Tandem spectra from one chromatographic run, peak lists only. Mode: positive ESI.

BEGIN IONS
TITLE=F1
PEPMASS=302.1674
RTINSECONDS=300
107.0338 129
120.0359 135
129.0641 131
146.0552 447
158.0546 252
159.0624 395
160.0678 213
162.0495 401
163.0009 129
168.1554 147
172.0691 199
175.0554 296
176.0638 340
184.0698 169
185.0756 230
186.0511 121
186.0868 210
188.0650 230
189.0698 193
191.8229 139
194.9058 226
196.0691 207
198.0875 306
202.0551 131
209.0760 123
210.0855 252
212.9131 292
214.0794 226
226.1232 129
240.8865 242
254.8866 123
255.8891 129
257.2018 131
284.1517 173
285.1745 125
286.1711 999
END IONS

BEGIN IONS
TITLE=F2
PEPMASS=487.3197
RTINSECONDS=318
203.0941 157
212.9244 110
220.9217 134
224.0785 112
244.1622 999
245.1658 320
247.1440 121
254.1156 110
260.1552 143
261.1590 108
283.8922 116
293.8989 128
300.1880 105
302.8961 202
311.9893 105
314.8451 101
324.0918 105
331.2133 146
332.8644 161
350.8664 173
358.8739 116
366.4533 143
388.2822 139
392.7316 117
392.8198 105
393.3112 107
393.8362 117
395.7726 110
410.8333 101
414.7997 116
415.4928 121
428.8402 200
429.8440 148
446.8479 282
452.3011 132
454.2152 114
END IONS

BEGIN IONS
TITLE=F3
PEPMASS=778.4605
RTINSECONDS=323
152.0555 94
195.0735 106
196.0861 93
237.1809 85
258.1456 94
260.1548 196
288.9686 129
318.3808 100
334.8577 94
360.8548 103
376.9258 88
404.9975 142
405.9980 190
406.9934 112
421.0302 999
422.0318 765
423.0341 373
423.0900 87
424.0295 117
425.0324 129
429.0830 88
439.0423 141
440.0419 99
460.7413 85
462.2368 93
463.0768 454
464.0794 249
465.0766 157
466.0764 174
479.0304 90
515.0696 199
516.0727 90
533.0901 93
569.4941 87
582.2670 96
626.3542 88
END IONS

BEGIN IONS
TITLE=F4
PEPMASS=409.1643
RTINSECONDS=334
134.0576 97
146.0586 97
152.0555 106
176.0675 177
197.9035 99
211.0594 107
214.0812 101
225.0294 104
246.0882 119
251.0240 122
272.9799 99
274.1349 125
290.0516 101
307.0308 101
314.8403 185
316.0462 104
320.8736 106
321.2011 710
322.2046 195
322.9756 97
324.2067 97
334.8500 153
336.8666 117
338.0793 109
339.2125 713
343.2336 97
352.8538 127
352.8764 185
357.2225 235
365.8329 104
369.9380 125
370.8731 145
377.1768 112
388.8978 141
403.0152 97
409.1639 999
END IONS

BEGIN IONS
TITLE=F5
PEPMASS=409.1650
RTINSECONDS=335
132.0409 97
135.0335 114
153.1145 125
169.0542 109
202.1541 97
205.9072 108
212.9137 140
214.9169 128
219.0885 120
223.9267 184
225.9180 102
242.8911 101
259.8934 109
260.9077 102
263.8654 101
273.8481 106
274.1367 182
278.0145 97
288.1779 97
290.0482 111
318.8530 97
320.0261 118
321.2012 440
322.2052 140
332.8712 142
334.8473 229
339.2101 662
340.2138 274
350.8587 97
357.2227 146
359.2310 201
364.9699 106
370.8797 153
388.8872 160
389.2705 102
409.1646 999
END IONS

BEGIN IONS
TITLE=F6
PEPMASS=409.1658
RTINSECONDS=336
80.9897 134
95.0449 134
140.9894 164
176.0627 152
194.9013 136
196.9102 164
201.0780 120
221.1051 130
232.9269 124
249.1116 126
256.9198 120
258.1383 136
267.0900 124
274.1362 191
286.1892 136
290.0550 124
292.9012 126
321.1039 165
321.2003 573
322.2073 177
327.8734 130
332.8588 146
334.8502 341
339.2130 999
340.2136 284
341.2186 177
344.8422 120
352.8600 177
356.8746 219
357.2222 120
366.8685 128
368.8769 187
370.0565 124
370.8738 197
386.9077 122
409.1637 902
END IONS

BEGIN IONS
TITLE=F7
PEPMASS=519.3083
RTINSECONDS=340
95.0100 28
101.0713 27
121.0965 28
149.0925 33
149.9121 29
166.0137 31
178.0385 32
185.0383 27
185.0680 27
199.0188 30
208.9581 38
253.0608 32
258.1450 112
258.1787 181
259.1790 67
260.1211 53
260.1581 999
260.9116 30
261.1597 315
262.1622 74
263.1712 29
308.1611 36
309.1465 34
322.3503 33
322.8898 36
335.2327 30
370.8720 29
377.0030 28
385.8247 27
409.4737 29
444.8489 33
447.8241 28
458.3024 33
479.8056 28
482.2879 30
514.7657 28
END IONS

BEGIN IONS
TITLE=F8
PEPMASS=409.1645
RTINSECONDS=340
152.0629 113
174.8969 131
215.0922 119
215.9770 113
222.0673 123
233.1273 149
235.8930 123
256.8799 147
274.1354 230
274.8883 127
283.8788 125
291.8871 123
307.0552 129
312.8260 131
316.8474 149
317.1292 137
321.2033 604
322.0709 121
322.2044 341
323.2162 262
324.2336 137
330.0018 147
333.8175 129
339.2141 896
339.3386 125
350.8693 161
352.8672 184
357.2227 228
358.2209 163
363.1235 149
370.8709 198
372.1755 115
388.2430 127
388.8938 115
402.7517 121
409.1643 999
END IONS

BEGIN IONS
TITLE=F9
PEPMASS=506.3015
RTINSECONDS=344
183.0791 121
196.0053 129
202.9495 125
210.0761 209
211.0739 198
212.0894 532
251.1051 261
258.0721 140
260.1680 148
277.2099 163
278.2160 186
295.2180 284
300.8894 125
313.1447 280
314.1502 188
321.1302 121
321.2050 123
323.1257 123
329.8717 119
333.1746 136
336.9319 138
361.0249 161
366.1640 123
400.3721 138
407.1546 148
411.8357 121
412.0860 129
429.1242 121
433.7266 121
438.8200 127
449.2308 281
450.2338 190
459.0692 134
477.0907 121
491.2690 146
506.2986 999
END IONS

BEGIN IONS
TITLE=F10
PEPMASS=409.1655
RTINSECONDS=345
128.0894 65
134.9388 77
143.0041 64
151.1249 72
215.1010 63
217.0277 64
233.8871 72
253.9951 68
257.0091 83
257.1941 63
281.0447 67
286.1734 110
290.0448 71
297.1473 66
298.7541 64
300.8653 75
315.8553 64
321.2005 378
322.2054 155
322.3003 71
324.2064 99
325.0880 78
329.8717 70
332.8697 72
334.8543 196
339.2105 714
340.3727 65
341.2273 68
357.2233 141
358.1282 66
359.8769 74
368.8789 111
370.8786 87
380.1106 65
391.1879 72
409.1651 999
END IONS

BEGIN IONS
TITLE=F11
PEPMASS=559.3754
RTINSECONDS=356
126.8453 22
159.0639 26
270.1777 625
271.1811 128
272.1931 716
273.1989 120
274.1703 42
274.1995 39
286.1728 97
287.1717 20
288.1882 999
289.1934 240
290.1941 33
END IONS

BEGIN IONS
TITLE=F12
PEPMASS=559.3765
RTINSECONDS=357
168.9844 21
186.9806 21
245.0752 22
270.1405 26
270.1785 662
271.1815 190
272.1941 682
273.1978 189
274.1969 29
284.1898 21
286.1718 125
288.1878 999
289.1907 268
290.1892 26
292.1560 28
300.1882 39
339.2103 26
END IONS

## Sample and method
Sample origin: Pseudomonas aeruginosa
Mass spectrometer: maXis
Study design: Crude extracts of Pseudomonas aeruginosa clinical isolates were profiled by LC-MS, with PAO1 reference strain runs and blanks included.
Sample: strain: clinical isolate; method: maXis; extract: crude extract
Dataset: Pseudomonas aeruginosa clinic isolates crude extraction Dataset
